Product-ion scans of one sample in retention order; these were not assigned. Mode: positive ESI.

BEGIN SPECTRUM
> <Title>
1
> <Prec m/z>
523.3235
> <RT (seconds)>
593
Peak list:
523.325; 100
451.305; 15
184.072; 9
452.314; 5
123.041; 5
481.280; 5
521.388; 4
482.284; 4
270.318; 4
197.081; 3
END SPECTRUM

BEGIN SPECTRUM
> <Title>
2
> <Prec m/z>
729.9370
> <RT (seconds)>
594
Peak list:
264.268; 100
204.086; 71
186.077; 57
548.539; 32
126.054; 31
138.054; 31
144.065; 26
265.271; 22
282.278; 18
549.542; 15
END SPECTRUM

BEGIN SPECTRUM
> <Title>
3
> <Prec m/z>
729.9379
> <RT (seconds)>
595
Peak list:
264.269; 100
204.086; 75
186.076; 54
126.054; 38
548.540; 34
144.065; 32
138.054; 23
265.272; 22
549.543; 17
168.065; 13
END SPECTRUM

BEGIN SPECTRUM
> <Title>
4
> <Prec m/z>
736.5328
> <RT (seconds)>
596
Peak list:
736.534; 100
184.071; 22
385.270; 5
304.261; 4
575.505; 4
733.547; 4
95.083; 4
595.471; 4
211.097; 3
734.542; 3
END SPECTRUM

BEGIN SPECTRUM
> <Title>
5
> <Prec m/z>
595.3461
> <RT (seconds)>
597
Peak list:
595.347; 100
523.324; 26
593.398; 7
524.326; 6
525.328; 3
451.298; 3
310.306; 3
284.813; 3
593.298; 3
329.088; 2
END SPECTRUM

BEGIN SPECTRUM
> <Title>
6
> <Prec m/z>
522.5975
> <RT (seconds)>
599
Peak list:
522.598; 100
184.074; 12
519.275; 3
298.348; 2
207.099; 2
326.291; 2
519.317; 2
339.290; 2
END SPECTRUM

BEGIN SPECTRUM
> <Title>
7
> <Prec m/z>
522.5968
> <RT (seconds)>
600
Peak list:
522.598; 100
184.072; 10
270.316; 5
298.349; 3
123.042; 3
193.122; 3
519.402; 2
252.874; 2
223.090; 2
END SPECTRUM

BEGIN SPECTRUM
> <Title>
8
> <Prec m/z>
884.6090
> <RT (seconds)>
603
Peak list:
884.608; 100
305.988; 6
882.753; 4
698.613; 2
882.495; 2
184.073; 2
306.980; 2
579.475; 2
881.542; 2
347.104; 2
END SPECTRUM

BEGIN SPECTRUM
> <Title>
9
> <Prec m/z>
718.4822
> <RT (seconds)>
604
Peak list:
536.505; 100
537.507; 42
361.274; 26
554.515; 22
282.280; 20
358.216; 11
264.269; 11
555.518; 10
272.258; 10
337.273; 7
END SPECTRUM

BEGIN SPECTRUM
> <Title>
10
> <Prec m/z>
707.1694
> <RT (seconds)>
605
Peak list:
707.169; 100
357.068; 12
355.070; 6
184.073; 5
356.071; 5
299.061; 4
223.067; 3
149.045; 3
283.050; 3
358.068; 3
END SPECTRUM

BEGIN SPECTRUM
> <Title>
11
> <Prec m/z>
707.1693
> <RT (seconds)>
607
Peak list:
707.168; 100
184.073; 18
299.056; 8
705.452; 8
357.057; 7
197.081; 7
705.518; 7
137.058; 6
123.041; 6
356.073; 6
END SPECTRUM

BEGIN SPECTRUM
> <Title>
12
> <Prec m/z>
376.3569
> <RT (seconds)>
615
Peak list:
376.358; 100
138.092; 7
112.075; 7
86.095; 6
166.121; 4
END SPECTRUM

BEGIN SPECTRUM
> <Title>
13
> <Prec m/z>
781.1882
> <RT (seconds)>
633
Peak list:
781.188; 100
184.074; 36
355.071; 17
357.067; 16
356.070; 11
371.103; 7
281.052; 7
223.063; 5
164.009; 5
358.066; 5
END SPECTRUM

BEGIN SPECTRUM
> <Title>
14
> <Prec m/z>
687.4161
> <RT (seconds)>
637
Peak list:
687.413; 100
685.435; 40
547.472; 11
685.545; 8
337.272; 8
253.101; 8
190.902; 7
383.198; 6
335.257; 6
255.118; 5
END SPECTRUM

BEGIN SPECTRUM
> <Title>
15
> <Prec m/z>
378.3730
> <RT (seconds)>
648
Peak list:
378.375; 100
86.096; 8
233.115; 6
319.152; 5
END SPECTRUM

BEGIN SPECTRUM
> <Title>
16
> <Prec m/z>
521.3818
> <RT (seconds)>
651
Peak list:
521.376; 100
271.190; 40
184.073; 34
519.341; 32
411.349; 29
519.282; 29
299.221; 28
433.326; 25
356.287; 24
235.133; 23
END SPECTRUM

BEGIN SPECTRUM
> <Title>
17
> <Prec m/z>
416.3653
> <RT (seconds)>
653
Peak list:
151.075; 100
416.363; 29
191.106; 22
150.066; 19
152.080; 17
177.090; 6
192.113; 5
122.072; 4
123.079; 4
END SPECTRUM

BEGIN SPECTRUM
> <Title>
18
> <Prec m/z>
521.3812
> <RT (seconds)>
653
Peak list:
521.378; 100
518.381; 23
519.301; 23
243.157; 21
265.140; 19
383.320; 18
519.383; 16
411.348; 15
277.139; 13
209.082; 11
END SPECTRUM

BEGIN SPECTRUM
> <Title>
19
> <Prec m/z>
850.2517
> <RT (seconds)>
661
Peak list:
355.070; 100
371.101; 38
356.069; 37
299.060; 28
357.070; 25
359.028; 24
429.086; 24
223.064; 20
285.009; 19
281.051; 19
END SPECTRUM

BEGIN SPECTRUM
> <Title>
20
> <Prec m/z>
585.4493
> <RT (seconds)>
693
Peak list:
585.450; 100
529.377; 6
583.385; 3
181.083; 3
237.110; 3
582.365; 3
197.079; 2
265.104; 2
235.091; 2
530.387; 2
END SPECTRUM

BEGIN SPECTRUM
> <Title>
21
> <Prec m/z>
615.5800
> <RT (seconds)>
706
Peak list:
615.581; 100
613.555; 27
217.102; 4
329.156; 3
181.081; 3
137.058; 2
197.079; 2
253.103; 2
365.190; 2
211.094; 2
END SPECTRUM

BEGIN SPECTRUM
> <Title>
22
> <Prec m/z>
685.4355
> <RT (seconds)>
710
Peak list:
685.436; 100
683.435; 2
181.082; 1
683.596; 1
683.376; 1
683.327; 1
237.110; 1
323.143; 1
193.084; 1
209.079; 1
END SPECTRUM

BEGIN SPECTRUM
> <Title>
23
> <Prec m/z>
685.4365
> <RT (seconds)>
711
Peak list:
685.436; 100
END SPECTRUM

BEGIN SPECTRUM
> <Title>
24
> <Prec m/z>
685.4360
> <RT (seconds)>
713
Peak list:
685.436; 100
END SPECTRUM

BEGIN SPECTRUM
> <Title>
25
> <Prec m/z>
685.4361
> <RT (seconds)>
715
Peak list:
685.436; 100
END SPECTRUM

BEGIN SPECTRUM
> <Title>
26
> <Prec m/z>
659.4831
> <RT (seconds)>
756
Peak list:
591.495; 100
592.503; 33
656.604; 21
593.495; 13
657.501; 11
123.041; 10
657.451; 9
655.597; 8
181.082; 8
329.159; 7
END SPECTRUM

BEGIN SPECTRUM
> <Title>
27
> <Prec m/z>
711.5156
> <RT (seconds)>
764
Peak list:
643.528; 100
644.531; 49
645.531; 13
709.405; 4
197.079; 4
253.105; 4
193.082; 3
123.043; 3
END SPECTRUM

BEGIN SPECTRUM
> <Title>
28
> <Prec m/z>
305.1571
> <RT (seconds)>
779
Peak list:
305.157; 100
303.141; 16
167.993; 7
249.111; 6
91.054; 5
END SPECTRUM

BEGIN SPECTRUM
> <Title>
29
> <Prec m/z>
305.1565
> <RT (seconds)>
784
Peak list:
305.157; 100
303.141; 12
212.239; 3
END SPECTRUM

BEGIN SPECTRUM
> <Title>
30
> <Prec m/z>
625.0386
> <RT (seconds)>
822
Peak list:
622.029; 100
623.032; 18
540.005; 11
477.990; 4
558.017; 3
END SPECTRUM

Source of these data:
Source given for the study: food metagenome
Acquired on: maXis
Study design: Untargeted metabolomics of food samples from a human diet study, extracted with ethanol and analysed by LC-MS on a QTOF instrument.
Preparation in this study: Ethanol extraction; C18 reversed-phase UPLC with Bruker maXis Impact QTOF mass spectrometry.
Method: C18 RP-UPLC, Bruker maXis Impact QTOF
Extract: ethanol
Material: food
Dataset: ONR - Human Diet - QTOF
